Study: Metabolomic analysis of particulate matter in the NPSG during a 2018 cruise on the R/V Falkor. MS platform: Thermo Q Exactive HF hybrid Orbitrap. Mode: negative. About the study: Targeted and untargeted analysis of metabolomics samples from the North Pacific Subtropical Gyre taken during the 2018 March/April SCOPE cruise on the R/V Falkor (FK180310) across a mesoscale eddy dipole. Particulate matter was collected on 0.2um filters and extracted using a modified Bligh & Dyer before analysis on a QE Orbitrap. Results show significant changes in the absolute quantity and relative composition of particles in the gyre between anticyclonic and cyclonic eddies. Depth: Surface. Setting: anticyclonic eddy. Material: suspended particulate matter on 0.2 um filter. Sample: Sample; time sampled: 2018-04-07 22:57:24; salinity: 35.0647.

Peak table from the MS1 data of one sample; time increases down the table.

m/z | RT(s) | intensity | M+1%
60.957 | 1267 | 2.7e5 | -
149.046 | 1267 | 2.7e5 | -
716.789 | 1267 | 6.6e5 | -
697.441 | 1267 | 4.1e5 | -
694.807 | 1267 | 4.1e5 | -
830.729 | 1267 | 3.9e5 | -
668.787 | 1267 | 3.8e5 | -
313.918 | 1267 | 3.1e5 | -
514.820 | 1267 | 2.6e5 | -
690.106 | 1267 | 2.5e5 | -
384.876 | 1267 | 2.4e5 | -
591.818 | 1267 | 1.6e5 | -
409.382 | 1269 | 3.1e5 | -
717.446 | 1270 | 4.5e5 | -
343.897 | 1270 | 4.4e5 | -
339.925 | 1270 | 2.6e5 | -
747.421 | 1270 | 2.5e5 | -
661.786 | 1270 | 2.1e5 | -
297.923 | 1270 | 1.9e5 | -
782.742 | 1270 | 1.5e5 | -
710.118 | 1271 | 5.8e5 | -
747.789 | 1271 | 4.0e5 | -
589.831 | 1271 | 3.3e5 | -
682.124 | 1271 | 2.8e5 | -
80.964 | 1271 | 2.6e5 | -
781.244 | 1271 | 2.5e5 | -
327.904 | 1271 | 1.6e5 | -
369.386 | 1272 | 2.6e5 | -
724.774 | 1273 | 6.5e5 | -
694.766 | 1273 | 6.5e5 | -
800.729 | 1273 | 6.1e5 | -
139.993 | 1273 | 5.9e5 | -
399.884 | 1273 | 4.9e5 | -
81.990 | 1273 | 3.7e5 | -
814.234 | 1273 | 3.6e5 | -
822.755 | 1273 | 3.5e5 | -
354.936 | 1273 | 3.5e5 | -
648.454 | 1273 | 3.2e5 | -
460.901 | 1273 | 3.0e5 | -
699.774 | 1274 | 6.3e5 | -
830.051 | 1274 | 5.4e5 | -
689.442 | 1274 | 4.9e5 | -
727.251 | 1274 | 4.5e5 | -
697.442 | 1274 | 3.5e5 | -
808.755 | 1274 | 3.3e5 | -
164.955 | 1274 | 2.6e5 | -
61.002 | 1274 | 2.6e5 | -
760.090 | 1275 | 5.4e5 | -
71.982 | 1275 | 4.6e5 | -
149.046 | 1275 | 4.4e5 | -
523.860 | 1275 | 4.1e5 | -
102.989 | 1275 | 3.9e5 | -
227.352 | 1275 | 3.9e5 | -
175.062 | 1275 | 3.5e5 | -
171.067 | 1275 | 3.5e5 | -
147.067 | 1275 | 3.4e5 | -
283.264 | 1275 | 2.2e5 | -
450.842 | 1275 | 6.9e5 | -
719.431 | 1275 | 6.1e5 | -
803.070 | 1275 | 6.0e5 | -
593.809 | 1275 | 5.4e5 | -
692.782 | 1275 | 4.1e5 | -
803.406 | 1275 | 3.5e5 | -
356.399 | 1275 | 3.4e5 | -
288.964 | 1275 | 2.6e5 | -
355.920 | 1275 | 1.7e5 | -
61.017 | 1276 | 2.5e5 | -
143.990 | 1276 | 2.4e5 | -
349.390 | 1276 | 2.3e5 | -
144.056 | 1277 | 3.0e5 | -
363.895 | 1277 | 2.0e5 | -
704.107 | 1278 | 4.6e5 | -
800.772 | 1278 | 4.6e5 | -
878.210 | 1278 | 4.2e5 | -
349.884 | 1278 | 3.4e5 | -
574.820 | 1279 | 6.2e5 | -
105.045 | 1279 | 6.1e5 | -
431.869 | 1279 | 6.1e5 | -
381.880 | 1279 | 5.7e5 | -
754.754 | 1279 | 5.6e5 | -
689.450 | 1279 | 4.7e5 | -
133.051 | 1279 | 3.9e5 | -
702.793 | 1279 | 3.5e5 | -
177.946 | 1279 | 3.1e5 | -
711.766 | 1279 | 2.8e5 | -
760.418 | 1279 | 2.1e5 | -
150.066 | 1280 | 6.5e5 | -
118.040 | 1280 | 6.4e5 | -
131.035 | 1280 | 6.4e5 | -
74.024 | 1280 | 5.9e5 | -
569.315 | 1280 | 5.8e5 | -
790.073 | 1280 | 5.7e5 | -
843.382 | 1280 | 5.7e5 | -
157.051 | 1280 | 5.0e5 | -
97.040 | 1280 | 4.9e5 | -
98.024 | 1280 | 4.4e5 | -
124.051 | 1280 | 4.2e5 | -
162.067 | 1280 | 4.1e5 | -
138.066 | 1280 | 4.1e5 | -
187.955 | 1280 | 3.2e5 | -
